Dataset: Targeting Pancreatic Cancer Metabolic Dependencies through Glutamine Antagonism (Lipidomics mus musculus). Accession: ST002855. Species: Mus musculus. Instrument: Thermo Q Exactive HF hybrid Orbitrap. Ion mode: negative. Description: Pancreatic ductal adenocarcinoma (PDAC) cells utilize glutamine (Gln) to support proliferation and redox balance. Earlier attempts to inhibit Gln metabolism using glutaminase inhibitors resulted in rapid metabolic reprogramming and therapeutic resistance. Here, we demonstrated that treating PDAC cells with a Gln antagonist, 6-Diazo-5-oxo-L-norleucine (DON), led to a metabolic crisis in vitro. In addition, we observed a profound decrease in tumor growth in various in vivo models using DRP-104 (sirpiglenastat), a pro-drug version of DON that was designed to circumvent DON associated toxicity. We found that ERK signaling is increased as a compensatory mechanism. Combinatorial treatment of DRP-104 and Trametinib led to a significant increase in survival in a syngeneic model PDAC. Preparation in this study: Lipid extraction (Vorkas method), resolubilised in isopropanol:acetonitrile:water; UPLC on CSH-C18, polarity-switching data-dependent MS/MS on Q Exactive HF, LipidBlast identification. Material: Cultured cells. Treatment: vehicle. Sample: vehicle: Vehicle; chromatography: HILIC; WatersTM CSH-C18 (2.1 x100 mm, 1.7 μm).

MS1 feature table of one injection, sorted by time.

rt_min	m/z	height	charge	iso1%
0.46	362.123	3.4e4	-	-
0.46	420.966	1.0e4	-	-
0.46	593.162	8.4e3	1	36
0.49	434.981	1.1e4	-	-
0.58	412.967	6.4e3	-	-
0.62	366.994	9.9e3	-	-
0.66	352.978	9.9e3	-	-
0.70	385.308	1.3e4	-	-
0.73	448.997	8.9e3	-	-
0.82	411.323	1.3e4	-	-
0.90	358.995	1.7e4	-	-
0.95	350.936	7.3e3	-	-
0.97	373.011	1.2e4	-	-
0.97	508.986	7.8e3	-	-
1.01	473.283	2.0e4	-	-
1.01	426.983	1.2e4	-	-
1.06	440.998	1.3e4	-	-
1.06	698.912	7.6e3	-	-
1.06	553.876	7.3e3	-	-
1.10	686.016	3.9e4	-	-
1.12	662.103	2.4e4	-	-
1.12	778.021	1.9e4	-	-
1.12	404.015	1.4e4	-	-
1.12	780.018	1.4e4	-	-
1.12	376.044	7.4e3	-	-
1.15	540.054	6.0e4	1	15
1.15	698.080	5.1e4	1	24
1.15	720.062	4.1e4	1	23
1.15	565.048	3.9e4	1	20
1.15	371.060	3.8e4	-	-
1.15	360.072	3.3e4	-	-
1.15	613.141	3.3e4	1	17
1.15	576.031	2.6e4	-	-
1.15	378.098	2.4e4	-	-
1.15	352.213	1.8e4	-	-
1.15	611.146	1.5e4	-	-
1.15	664.119	1.4e4	-	-
1.15	399.047	1.3e4	-	-
1.15	440.133	1.1e4	-	-
1.15	558.065	1.1e4	-	-
1.15	410.157	1.0e4	-	-
1.15	609.769	8.5e3	-	-
1.15	535.038	6.6e3	-	-
1.17	473.102	4.7e4	-	-
1.17	838.007	4.4e4	-	-
1.17	357.142	3.0e4	-	-
1.17	371.157	2.8e4	-	-
1.17	904.273	2.6e4	-	-
1.17	408.163	2.1e4	-	-
1.17	362.051	1.9e4	-	-
1.17	362.103	1.8e4	-	-
1.17	783.246	1.6e4	-	-
1.17	392.168	1.3e4	-	-
1.17	420.199	1.1e4	-	-
1.17	411.008	8.8e3	-	-
1.17	371.105	7.7e3	-	-
1.17	411.127	7.7e3	-	-
1.17	394.162	7.4e3	-	-
1.17	359.158	7.3e3	-	-
1.17	373.173	7.2e3	-	-
1.19	379.083	7.0e4	-	-
1.19	467.946	6.5e4	-	-
1.19	425.081	2.4e4	-	-
1.19	379.101	2.3e4	-	-
1.19	385.173	1.7e4	-	-
1.19	399.189	6.3e3	-	-
1.21	502.633	3.3e4	-	-
1.21	504.630	3.2e4	-	-
1.21	444.674	3.0e4	-	-
1.21	500.636	2.2e4	-	-
1.21	386.716	2.2e4	-	-
1.21	384.719	1.9e4	-	-
1.23	380.084	6.6e4	-	-
1.25	498.957	6.8e4	-	-
1.25	416.954	6.3e4	-	-
1.25	580.960	5.8e4	-	-
1.25	538.996	5.4e4	-	-
1.25	484.941	4.9e4	-	-
1.25	456.993	4.6e4	-	-
1.25	635.015	4.5e4	-	-
1.25	566.945	4.3e4	-	-
1.25	648.948	4.0e4	-	-
1.25	374.990	2.6e4	-	-
1.25	634.933	2.4e4	-	-
1.25	664.922	2.3e4	-	-
1.25	798.940	2.0e4	-	-
1.25	500.915	1.8e4	-	-
1.25	650.907	1.6e4	-	-
1.28	1002.964	6.2e4	-	-
1.28	904.986	6.0e4	-	-
1.28	472.946	5.7e4	-	-
1.28	404.958	5.2e4	-	-
1.28	1018.935	5.0e4	-	-
1.28	418.995	4.8e4	-	-
1.28	505.375	4.0e4	-	-
1.28	463.328	3.3e4	-	-
1.28	583.002	3.1e4	-	-
1.28	665.005	2.9e4	-	-
1.28	570.962	2.7e4	-	-
1.28	554.970	2.2e4	-	-
